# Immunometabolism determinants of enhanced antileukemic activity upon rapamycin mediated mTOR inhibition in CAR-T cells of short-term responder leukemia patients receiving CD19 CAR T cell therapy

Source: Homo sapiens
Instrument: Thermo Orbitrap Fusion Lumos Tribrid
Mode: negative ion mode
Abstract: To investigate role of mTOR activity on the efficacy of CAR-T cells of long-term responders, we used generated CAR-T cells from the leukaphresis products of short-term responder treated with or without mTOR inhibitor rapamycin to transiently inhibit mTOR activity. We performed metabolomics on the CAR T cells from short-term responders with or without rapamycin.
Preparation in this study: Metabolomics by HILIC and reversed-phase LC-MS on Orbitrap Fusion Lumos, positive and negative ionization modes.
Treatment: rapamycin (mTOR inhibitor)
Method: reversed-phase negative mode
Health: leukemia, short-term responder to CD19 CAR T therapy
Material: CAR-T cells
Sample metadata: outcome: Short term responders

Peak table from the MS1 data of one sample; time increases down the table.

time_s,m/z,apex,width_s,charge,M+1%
792,145.9309,1.5e5,4,-,-
792,367.0196,6.4e5,62,-,-
792,425.0239,6.4e5,65,-,-
792,345.0166,6.0e5,58,-,-
792,351.0259,3.2e5,69,-,-
792,371.0322,2.8e5,56,-,-
793,287.2227,2.4e5,5,-,-
793,345.0354,1.9e5,30,-,-
793,373.0296,3.1e5,41,-,-
793,378.9832,2.3e5,31,-,-
794,361.0294,3.5e5,66,-,-
794,595.0225,2.2e5,13,-,-
794,399.0458,2.2e5,44,-,-
794,290.9880,5.6e5,42,-,-
794,395.0510,2.0e5,19,-,-
795,315.2541,3.0e5,9,-,-
796,232.9843,6.7e5,8,-,-
796,359.0138,6.5e5,46,-,-
796,353.0238,6.5e5,78,-,-
796,385.0300,5.5e5,74,-,-
796,381.0353,4.2e5,42,-,-
796,363.0272,4.1e5,120,-,-
796,500.2780,2.2e5,3,-,-
796,158.9786,1.9e5,8,-,-
796,575.0352,1.8e5,18,-,-
797,350.9888,7.2e5,48,-,-
797,270.9814,3.4e5,39,-,-
797,403.0387,2.6e5,49,-,-
797,183.9919,2.1e5,90,-,-
797,365.0408,1.9e5,8,-,-
797,379.0198,6.2e5,54,-,-
797,383.0315,4.3e5,44,-,-
797,366.9832,3.6e5,64,-,-
797,330.9825,3.1e5,52,-,-
797,357.0353,2.3e5,9,-,-
797,145.0506,2.0e5,6,-,-
798,399.0261,7.0e5,56,-,-
798,349.0114,6.2e5,115,-,-
798,411.0460,3.1e5,48,-,-
798,393.0356,2.7e5,44,-,-
798,344.9793,2.4e5,7,-,-
798,423.0462,2.0e5,13,-,-
798,341.1606,2.0e5,3,-,-
798,545.0056,1.9e5,10,-,-
798,320.9793,1.4e5,5,-,-
798,431.0522,2.4e5,45,-,-
798,343.2126,1.8e5,3,-,-
798,597.0183,1.8e5,11,-,-
799,344.9981,6.5e5,60,-,-
799,439.0394,3.7e5,66,-,-
799,509.0433,3.7e5,91,-,-
799,471.0460,3.1e5,56,-,-
799,235.1704,2.0e5,2,-,-
799,248.9792,1.8e5,8,-,-
800,248.9605,1.8e5,8,-,-
801,236.9958,6.2e5,75,-,-
801,457.0302,6.2e5,61,-,-
801,392.9801,3.4e5,32,-,-
801,587.0360,1.9e5,7,-,-
801,526.9967,1.6e5,7,-,-
802,369.0163,6.0e5,51,-,-
802,411.0267,4.8e5,53,-,-
802,489.0366,4.3e5,68,-,-
802,359.0327,3.1e5,65,-,-
802,500.2786,1.9e5,2,-,-
802,346.9758,1.8e5,3,-,-
802,382.9952,6.8e5,53,-,-
802,389.0229,5.1e5,49,-,-
802,415.0576,2.9e5,44,-,-
802,459.0467,2.7e5,85,-,-
802,299.1500,2.2e5,6,-,-
802,492.1559,2.2e5,2,-,-
802,571.0411,1.9e5,4,-,-
803,443.0145,7.2e5,61,-,-
803,364.9852,4.3e5,57,-,-
803,424.9866,4.2e5,43,-,-
803,216.9895,3.8e5,72,-,-
803,443.0525,2.4e5,43,-,-
803,589.0122,2.0e5,8,-,-
803,507.0463,1.8e5,5,-,-
805,235.1704,3.3e5,4,-,-
805,336.9731,2.5e5,4,-,-
805,591.0481,2.0e5,9,-,-
806,374.0136,1.8e5,8,-,-
806,269.0022,6.4e5,92,-,-
806,380.9793,2.0e5,8,-,-
806,325.2021,2.0e5,3,-,-
807,312.9919,5.7e5,60,-,-
807,377.0231,5.5e5,66,-,-
807,391.0203,5.0e5,52,-,-
807,351.2177,4.6e5,4,-,-
807,442.9958,4.6e5,56,-,-
807,409.0300,4.2e5,60,-,-
807,413.0421,3.7e5,45,-,-
807,341.2334,3.6e5,9,-,-
807,415.0389,2.9e5,57,-,-
807,445.0487,2.9e5,40,-,-
807,357.0349,1.8e5,7,-,-
807,216.8537,1.8e5,3,-,-
807,381.0175,7.3e5,100,-,-
